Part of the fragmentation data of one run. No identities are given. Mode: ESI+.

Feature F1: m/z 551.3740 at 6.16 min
126.0960;5
166.0909;4
180.1080;3
299.1826;15
300.1920;29
301.1987;78
302.2012;14
425.2769;5
426.2865;100
427.2898;24
428.2885;5
549.3564;7
551.3731;58

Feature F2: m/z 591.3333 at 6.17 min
102.0684;8
126.0977;6
150.0963;6
182.0298;5
197.1486;5
223.0887;5
272.1002;6
273.1266;5
285.1345;5
297.1281;22
298.1437;5
299.1450;43
300.1489;5
300.1862;6
301.1587;6
317.7016;5
330.1221;5
332.1192;5
343.1372;5
345.1973;7
406.2207;12
408.2317;6
421.2397;5
423.2393;6
461.2197;7
464.2301;33
465.2349;30
466.2433;100
466.3124;6
467.2456;37
468.2515;9
469.5311;6
470.2751;15
550.2888;5
589.3249;14
591.3326;28

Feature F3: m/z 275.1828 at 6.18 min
50.0170;9
94.0671;11
99.0592;10
103.0575;15
107.0759;34
121.0939;9
122.0996;32
124.0789;15
126.0972;17
129.0753;9
135.0705;9
136.0807;19
140.0754;9
150.0943;100
151.1006;30
152.1128;16
162.0234;9
166.0944;10
170.9674;16
175.0914;11
175.1249;9
185.0946;11
198.1187;9
202.0490;9
209.1342;9
212.9952;10
213.1446;15
213.1693;9
226.1562;12
227.1637;12
228.1855;13
230.0027;9
236.1539;9
243.0893;9
263.2094;10
272.1641;14

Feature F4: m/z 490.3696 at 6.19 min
121.0696;8
147.0845;4
147.1216;4
156.1075;5
161.1017;6
161.1382;24
162.1426;4
164.1130;4
165.0965;7
178.1284;5
179.1137;3
196.1393;3
215.1860;3
255.2187;21
256.2222;5
273.2304;58
274.2330;13
383.3060;33
384.3093;9
394.3235;4
401.3169;3
412.3338;36
413.3379;11
430.3456;100
431.3486;31
432.3522;5
472.3569;16
473.3615;6
490.3683;51

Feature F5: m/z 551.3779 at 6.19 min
126.0947;4
166.0936;6
180.1082;4
299.1857;32
300.1925;73
301.1996;72
302.2007;13
303.2088;3
424.2691;11
425.2770;12
426.2879;100
427.2908;25
428.2960;7
549.3605;19
551.3754;61

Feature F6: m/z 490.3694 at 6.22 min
100.0800;5
119.0899;6
121.0695;7
121.1050;3
135.0862;4
140.1136;4
147.0851;3
147.1207;7
156.1065;4
159.1226;4
161.1011;8
161.1379;24
164.1143;4
165.0961;6
178.1280;7
179.1113;6
215.1849;4
255.2194;17
256.2225;4
273.2303;61
274.2332;15
383.3069;31
384.3095;10
401.3177;5
412.3354;37
413.3356;9
414.3427;3
430.3457;100
431.3477;28
432.3537;7
472.3575;19
473.3626;7
490.3698;44

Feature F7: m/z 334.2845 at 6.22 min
91.0570;29
92.0582;11
95.0917;20
114.0815;11
117.0711;11
136.9346;10
153.0241;10
153.0610;10
161.0997;12
169.1094;11
175.1599;13
178.0888;12
179.0637;11
190.0861;10
194.0945;10
199.0721;10
201.0993;11
201.1754;12
203.0688;12
204.0870;10
209.1184;12
215.1372;11
219.1413;10
225.1375;13
226.1228;11
240.1340;11
242.2180;74
243.2247;17
248.0781;12
255.1598;10
275.0973;12
299.1479;16
301.1695;11
318.1432;13
330.8615;14
334.2848;100

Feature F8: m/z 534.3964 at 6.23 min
120.0809;12
121.0698;18
131.0701;14
133.0907;58
134.0937;13
144.0832;16
146.1011;17
152.0614;17
157.0683;12
159.1032;16
166.0934;20
168.1152;18
174.0794;17
177.1182;17
178.1327;14
180.1061;12
196.0899;13
222.1551;12
253.1412;12
281.2378;20
299.2506;12
317.2550;28
318.2576;12
323.1538;11
391.1928;11
393.2116;16
427.3326;18
435.2468;11
456.3598;23
474.3711;100
475.3788;25
479.2528;11
489.3270;13
516.3951;15
525.3057;13
534.3995;38

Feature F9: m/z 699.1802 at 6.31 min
102.0693;30
109.9599;11
120.0833;14
131.1259;13
133.0885;100
136.0742;11
142.0847;11
144.0795;19
155.1026;14
157.0882;12
165.0985;13
166.0874;18
168.1067;18
169.0999;12
177.1148;49
182.0806;17
187.1053;11
188.1039;19
197.0925;13
201.1275;15
202.1495;11
209.1050;11
209.1539;11
212.0954;13
221.1342;11
251.8090;13
261.1775;12
262.1080;18
287.1470;13
448.1537;11
481.2573;12
518.2324;12
533.6447;12
595.3457;12
664.0371;13
678.4672;12

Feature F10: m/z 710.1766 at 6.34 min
102.0673;45
103.0566;15
112.0860;13
124.0799;37
133.0853;100
134.0931;14
136.0745;19
142.0901;14
151.0923;17
163.1186;15
168.1018;24
173.1124;15
177.1149;29
192.0936;17
199.1082;14
204.1197;14
205.1405;15
217.1183;14
226.0851;14
240.0762;14
331.1756;14
345.1454;14
368.1728;16
384.2275;15
398.7695;14
425.1476;14
439.1552;14
468.2386;18
494.1542;16
500.2041;14
500.2353;15
512.0724;14
570.1646;15
571.1855;15
576.9577;15
609.3220;14

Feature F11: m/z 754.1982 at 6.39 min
102.0678;26
120.0906;9
124.0808;26
127.0461;12
133.0871;100
144.0775;17
146.0929;29
155.0977;14
156.0752;12
159.1023;12
166.0912;27
174.0757;9
175.0937;9
177.1108;81
178.1137;9
178.8790;10
188.1050;10
190.0929;10
199.1236;10
201.1174;10
205.8639;10
207.1179;14
215.1348;16
219.1165;14
221.1359;26
231.1733;10
233.1842;13
254.1408;12
325.9327;9
374.2368;10
380.1914;10
383.1194;13
437.1988;10
595.3381;12
680.1986;10
701.3880;13

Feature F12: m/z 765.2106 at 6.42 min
102.0677;53
111.0730;21
115.0740;17
122.0445;15
124.0823;40
133.0866;100
136.0807;15
144.0808;31
146.0947;51
155.0997;39
163.0740;15
166.0874;21
168.1057;26
175.0855;15
177.1136;76
187.1115;22
195.7707;17
210.1185;20
217.0908;15
221.1394;21
313.1534;16
317.1456;19
321.1317;16
335.1599;15
340.2826;19
390.0005;17
406.7501;15
422.1592;16
459.2181;17
468.2112;18
472.1636;16
472.2602;15
486.7878;15
487.2332;17
552.2601;17
657.3122;18

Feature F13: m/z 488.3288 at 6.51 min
100.0756;4
109.0619;4
110.0611;4
121.0610;6
121.0996;4
131.0715;4
133.0878;5
135.0774;4
144.0736;5
146.0946;5
156.0975;4
161.0947;7
161.1302;29
162.0958;4
163.1091;4
164.1037;5
165.0887;6
178.1175;4
179.1016;4
196.1276;5
253.1896;5
271.2003;68
272.2050;15
273.2177;6
381.2704;25
382.2741;10
399.2795;4
410.2995;46
411.3019;10
413.2562;5
428.3084;100
429.3110;33
430.3177;5
470.3169;21
471.3245;5
488.3279;41

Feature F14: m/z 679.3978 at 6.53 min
102.0672;37
113.0579;10
115.0742;9
124.0796;56
131.0628;21
133.0838;100
137.0665;13
144.0737;15
146.0916;52
147.0696;8
155.0970;13
164.0936;8
166.0860;21
168.1022;15
169.1108;8
177.1090;61
178.1180;10
180.0998;8
187.0920;10
188.1004;10
199.1182;13
210.1112;25
218.0938;11
221.1351;27
222.1417;11
306.1560;10
358.1783;8
409.1522;9
437.2367;9
481.2469;11
515.2857;12
522.2744;8
560.2792;12
623.3666;8
648.8378;8
655.3460;8

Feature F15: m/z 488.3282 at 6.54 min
100.0724;6
121.0635;13
123.0798;6
131.0828;7
135.0789;8
138.0885;8
146.0911;7
159.1136;7
161.0935;10
161.1301;17
162.1312;8
164.1034;7
165.0877;8
166.0871;6
178.1209;9
187.1432;8
197.1288;9
213.1580;7
245.1841;6
247.1679;7
253.1890;13
255.2026;9
271.2017;51
272.2035;18
381.2733;41
382.2770;9
393.2892;7
410.2979;34
411.2967;18
412.3165;11
428.3091;100
429.3119;33
430.3203;23
470.3182;7
471.3244;6
488.3292;53

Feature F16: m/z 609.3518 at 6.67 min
102.0734;13
124.0867;18
126.0956;7
130.0705;9
133.0925;21
136.0790;9
144.0817;15
145.0210;17
150.1004;20
166.0951;16
168.1098;26
177.1209;15
180.1079;8
189.0780;8
194.0970;8
216.1522;8
262.1326;8
293.1964;19
301.1694;17
301.2045;10
306.1250;8
317.1647;38
318.1652;19
331.1774;38
332.1870;15
375.1368;8
467.2555;8
468.2690;16
484.2645;100
484.3575;8
485.2635;33
486.2746;14
525.3058;8
526.3203;8
607.4466;7
609.3539;15

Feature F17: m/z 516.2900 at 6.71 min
96.0291;14
102.0710;16
123.0761;17
124.0859;20
129.0886;14
133.0882;31
146.1023;23
152.1116;23
165.0848;13
171.0966;15
173.1319;16
177.1165;30
180.1110;18
196.0972;16
208.1198;17
233.0743;14
240.1210;14
273.1694;14
285.1328;20
286.2100;16
299.1569;19
314.1125;15
329.8399;16
345.1556;100
346.1635;34
347.1595;21
351.3195;16
359.1715;64
359.2548;15
381.2069;15
382.2127;17
479.2440;14
484.2592;34
485.2676;15
499.3274;15
513.3021;19

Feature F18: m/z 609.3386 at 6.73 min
102.0709;32
119.0883;6
124.0828;22
126.0939;8
131.0667;8
133.0885;42
146.0956;16
150.0906;11
159.1102;9
166.0908;11
168.1039;22
171.0914;7
174.0751;6
175.0912;10
177.1151;27
213.1508;7
221.1338;7
232.1239;7
275.1774;8
285.1679;8
293.1901;14
299.1394;7
301.1603;11
317.1544;28
318.1565;8
331.1713;25
332.1735;9
339.1793;7
343.1725;6
349.1996;6
361.1505;6
361.1804;6
484.2477;100
485.2538;25
486.2572;12
609.3419;20

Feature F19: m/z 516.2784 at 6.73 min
95.0874;17
122.0654;12
128.0737;14
133.0876;18
149.0952;11
152.0627;12
152.1118;45
169.0927;12
173.1119;13
175.1156;13
182.0875;11
189.0479;14
194.0824;15
233.1607;12
257.1390;13
285.1295;11
301.1551;19
301.2291;12
303.1736;13
329.1795;17
345.1476;100
345.2098;18
346.1533;37
347.1611;27
352.0945;11
359.1630;77
360.1724;23
365.6957;12
375.1527;13
425.2403;11
427.2591;11
469.2253;23
473.2508;12
481.2646;15
484.2477;66
514.3219;21

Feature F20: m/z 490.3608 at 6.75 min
119.0874;3
120.0859;5
121.0673;11
133.1037;6
135.0858;3
135.1211;4
145.1044;4
147.1178;7
159.1184;3
161.0999;6
161.1341;7
164.1116;4
165.0934;6
178.1257;5
179.1080;4
196.1377;4
215.1810;5
255.2137;28
256.2178;8
273.2251;45
274.2302;10
383.3008;30
384.3010;9
394.3134;3
401.3070;6
412.3275;35
413.3322;7
414.3302;4
428.3240;4
430.3379;100
431.3400;27
432.3454;3
472.3485;14
473.3559;6
490.3599;47

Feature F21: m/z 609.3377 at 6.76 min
102.0718;22
124.0841;25
131.0718;12
133.0883;18
134.0913;13
144.0825;8
146.0975;13
150.0921;8
155.0963;8
166.0928;15
168.1075;28
176.0858;7
177.1147;14
221.1397;15
221.8409;8
227.1073;9
236.1237;8
287.1416;10
289.1574;10
301.1609;9
303.2165;18
312.2195;7
317.1516;15
318.1571;19
331.1725;23
332.1722;9
343.1700;14
349.1880;10
357.1631;10
369.1843;8
395.2826;8
468.2543;10
484.2503;100
490.7965;8
593.3502;8
609.3316;16

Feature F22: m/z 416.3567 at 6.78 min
107.0891;14
112.0337;10
135.1147;15
141.0967;11
147.1190;28
151.0655;10
157.1002;13
161.1381;34
172.0942;13
184.1202;31
186.1173;13
202.0496;11
211.1475;12
213.1380;10
215.1509;10
215.1779;10
224.1115;30
230.1212;30
232.1289;14
237.1635;10
242.1211;23
255.2124;15
258.1231;10
260.1087;10
270.1617;12
273.2239;37
274.0845;9
274.2234;17
277.2197;16
288.1280;29
297.2273;13
325.6660;9
339.2323;13
351.1857;15
398.3446;16
416.3603;100

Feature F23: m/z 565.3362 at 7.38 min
72.0678;13
115.0415;13
115.0585;14
122.0973;26
130.9265;14
146.1021;14
149.0852;12
167.9138;14
171.0423;13
202.0691;13
210.0755;13
246.1686;23
255.1450;13
262.0975;13
266.1906;12
269.1369;13
273.1590;73
274.1698;22
275.1293;13
275.1766;53
276.1012;15
281.1978;18
288.1257;17
290.8387;14
291.1705;100
293.1703;22
306.1298;12
315.1741;14
369.0052;15
385.0917;13
388.1990;13
389.8104;14
422.2408;16
437.2043;13
440.2570;26
482.2484;13

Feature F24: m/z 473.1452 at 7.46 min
110.1046;16
114.1265;16
137.1324;18
145.0973;24
147.0685;16
147.1175;16
151.9732;15
153.0482;15
169.1015;17
173.1361;22
177.1662;20
185.0977;21
185.1326;37
187.1487;23
189.1646;19
193.1172;15
201.1641;34
205.1611;39
256.0728;15
267.0993;16
279.1215;16
281.1176;15
281.2576;17
317.1794;18
319.1970;16
368.9592;16
411.3332;21
413.1005;16
413.2643;19
423.0724;16
433.8109;15
435.2389;20
435.3383;16
463.7892;17
471.2646;16
473.1419;100

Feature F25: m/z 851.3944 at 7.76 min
135.1170;7
159.0672;6
170.0738;7
173.0811;10
180.0990;6
205.0999;6
252.1563;6
270.7108;6
284.1552;6
312.1775;6
347.1499;7
363.1139;10
415.2749;12
416.2030;6
433.2894;6
435.2650;10
437.1921;100
438.1951;34
439.3079;7
440.1604;6
441.1726;7
457.3254;7
457.3923;6
459.3387;6
468.3420;7
474.1616;6
509.1665;7
511.3262;6
517.3240;7
527.3981;6
558.5672;6
637.1292;6
652.2880;6
663.3022;7
789.6097;6
849.4069;8

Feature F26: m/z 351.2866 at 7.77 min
83.0578;12
93.0724;11
100.1138;12
109.0352;16
119.0844;11
129.0703;11
137.0975;10
146.0770;12
147.0782;10
147.1167;12
156.0569;14
167.1007;15
198.0765;12
201.1094;13
206.1326;13
214.0874;12
217.1434;11
219.0985;11
219.1368;11
220.0707;11
222.0921;11
231.0890;11
235.1467;11
239.1505;10
242.1167;10
248.7589;12
252.1343;13
254.9448;11
264.2062;11
285.1681;13
303.1795;19
315.1083;12
325.6895;12
329.3732;11
346.1286;13
351.2837;100

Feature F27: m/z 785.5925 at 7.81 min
129.1020;13
133.1007;14
135.1174;13
189.1667;10
201.1253;12
215.1806;11
227.1033;8
237.1843;9
243.2117;8
245.1556;9
261.1542;10
309.2584;13
321.2580;9
337.2508;12
339.2652;14
355.2639;31
356.2612;10
356.2943;9
357.2781;100
358.2823;32
358.3234;21
359.2874;9
371.2577;8
373.2748;36
373.3288;8
374.2751;17
391.2802;17
417.6646;8
437.1887;21
449.2353;8
454.1971;8
457.3267;10
468.2651;10
473.4020;8
497.2972;10
658.3362;8

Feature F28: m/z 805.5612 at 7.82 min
368.1924;3
411.2471;13
413.2657;100
414.2700;28
415.2791;23
416.2878;7
431.2027;3
437.1994;3

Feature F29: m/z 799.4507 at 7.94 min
355.2610;8
356.2686;4
373.2722;23
374.2769;4
391.2835;22
392.2882;8
409.1734;57
410.1797;14
411.1773;5
411.2467;7
412.2545;4
413.2651;100
414.2686;11
437.1907;4

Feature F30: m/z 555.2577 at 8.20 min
119.0820;8
140.0666;16
142.0571;9
147.1169;8
155.0716;9
159.0799;8
175.1060;15
181.1037;12
184.0069;9
187.1452;9
197.9648;8
238.1711;9
239.1537;8
263.1387;8
271.1953;8
283.1579;13
300.8873;8
321.1285;8
321.1819;8
366.7826;9
398.0797;9
429.2896;9
433.2634;9
438.1973;8
453.1620;11
475.3373;10
489.3196;9
495.2311;8
496.2499;17
497.2396;11
499.1607;13
511.2189;11
511.3380;12
512.2442;10
550.9786;8
555.2584;100

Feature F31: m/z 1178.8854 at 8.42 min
339.2678;4
357.2771;100
358.2805;30
359.2853;4
375.2879;20
376.2950;5
785.5908;13
786.6021;8

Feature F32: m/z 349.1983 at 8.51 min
109.1037;12
111.0431;9
121.0971;9
123.0443;44
129.0997;11
131.0866;18
137.0573;9
149.1062;10
161.0691;9
165.0872;11
172.9583;13
173.1256;9
180.9778;12
191.0730;10
192.9791;11
196.0925;9
205.0951;12
211.0387;10
213.1635;9
223.1477;12
229.1532;11
230.9319;9
240.0520;11
250.9458;9
251.0812;9
254.1266;11
265.1958;10
266.1580;11
271.1493;10
275.2100;14
289.1089;10
313.1528;11
329.9182;9
333.1538;10
347.1871;9
349.1982;100

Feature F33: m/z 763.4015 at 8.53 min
155.0683;3
227.1698;3
349.1979;78
349.2648;8
350.2028;20
371.1807;6
371.2191;4
437.1923;100
437.2467;7
438.1982;25
439.2039;5

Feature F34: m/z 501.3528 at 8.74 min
105.0785;12
119.0827;13
133.1006;12
147.1174;11
154.9724;14
171.0837;12
175.1478;12
179.1719;16
184.0035;12
185.1273;14
187.1509;12
189.1462;12
190.1700;13
191.1086;13
205.1291;12
252.1436;12
270.2040;14
276.1537;12
279.1327;12
285.1511;11
306.1051;12
309.0823;12
331.2668;12
340.2220;11
355.2105;12
367.3075;13
409.1783;12
418.1110;13
421.1731;14
422.2099;12
429.2210;12
446.2735;11
449.3568;13
462.8347;11
499.3011;16
501.3544;100

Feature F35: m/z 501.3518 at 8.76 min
110.0772;12
133.1029;17
139.1532;12
147.0787;12
149.0736;12
155.0522;13
165.0821;12
167.1033;12
175.1518;17
182.1080;12
185.1355;12
188.1497;12
203.1790;22
211.0415;14
227.1355;12
232.1114;12
245.8331;13
258.1508;15
261.2323;12
273.1594;12
276.1241;13
282.1416;12
288.6831;13
297.1402;13
299.2718;12
327.1798;13
332.1133;15
339.1377;12
356.2604;14
364.4485;12
438.2436;12
439.3220;18
480.2247;13
485.3439;13
499.3375;23
501.3555;100

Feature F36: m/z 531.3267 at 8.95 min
91.0564;10
93.0704;10
95.0967;11
114.0733;9
123.1134;9
129.0544;9
147.1142;9
150.1340;11
154.0730;10
165.0921;15
165.1254;9
168.0691;9
188.9330;10
219.0601;9
230.1319;9
233.1906;11
237.0676;9
241.9836;9
260.1218;10
269.9755;9
271.2244;10
273.1855;9
318.0861;9
329.1709;10
331.2334;9
347.2053;9
347.2460;9
375.2293;9
389.2214;9
407.2592;14
485.3195;9
500.3421;13
513.3141;47
514.3175;18
528.3483;11
531.3266;100

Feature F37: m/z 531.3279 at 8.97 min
103.0566;8
120.0951;7
135.0477;8
159.1123;9
163.1137;8
165.0922;8
198.0904;10
204.1510;9
207.0267;8
217.1871;8
243.9604;8
248.2417;9
250.9204;8
251.1629;11
267.0471;8
297.0612;9
305.2155;8
313.2091;8
319.2464;7
323.1830;8
326.1558;7
340.2403;10
345.2675;8
349.8401;9
394.1349;8
449.4032;9
469.3102;11
485.3187;8
513.3153;33
514.3197;18
515.3220;8
521.2896;10
528.3128;10
529.2857;10
529.3344;10
531.3270;100

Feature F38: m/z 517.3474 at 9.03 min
63.9826;9
103.0587;9
104.1068;8
105.0701;9
113.0608;9
136.9269;8
162.1454;9
165.1612;9
181.0894;8
184.0702;29
185.0828;10
187.1640;9
227.2103;8
257.0597;8
257.1533;12
261.1727;9
270.0734;9
281.2174;8
283.1340;9
290.1236;10
299.1445;11
309.8167;8
313.2906;9
327.2948;8
366.8239;8
393.1687;8
396.0037;8
429.5156;8
472.4245;8
479.3161;12
482.2479;9
485.2689;9
499.3392;8
501.3430;8
515.3452;10
517.3500;100

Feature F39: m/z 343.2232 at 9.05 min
93.0705;9
103.0406;10
105.0723;11
118.0909;10
121.0652;9
126.1022;10
130.0840;9
147.1143;12
147.1336;9
148.0876;9
149.1271;9
156.0881;17
156.9410;10
157.1054;11
161.0893;9
167.9112;11
180.0938;9
183.1019;11
187.0092;10
187.1447;10
196.1259;9
213.0156;9
223.1153;9
225.1180;9
228.1403;10
229.1532;10
233.8774;11
243.1301;11
277.2087;10
296.2399;9
296.3289;11
298.3202;11
311.1829;9
341.1763;11
341.3636;9
343.2216;100

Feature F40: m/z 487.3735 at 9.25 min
123.0847;12
131.0833;10
132.0957;10
144.0897;9
145.0974;13
149.0987;16
155.0091;10
156.1017;9
159.0772;10
161.1068;10
163.1569;10
175.1494;12
193.1198;10
200.1576;9
235.0276;10
239.1769;10
240.1812;9
255.0145;10
268.1917;10
271.1786;10
275.1570;13
295.2619;10
311.2036;10
313.2665;10
326.2168;10
326.6585;10
355.2105;11
364.2055;10
371.2571;10
384.0271;9
393.1804;12
399.3055;10
419.3027;10
484.2622;10
485.3268;11
487.3733;100

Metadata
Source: Homo sapiens
Instrument: maXis
Study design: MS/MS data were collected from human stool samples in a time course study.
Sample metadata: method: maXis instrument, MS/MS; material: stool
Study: Human Stool Study from Human Stool
Keywords: Human, Time Course, Stool
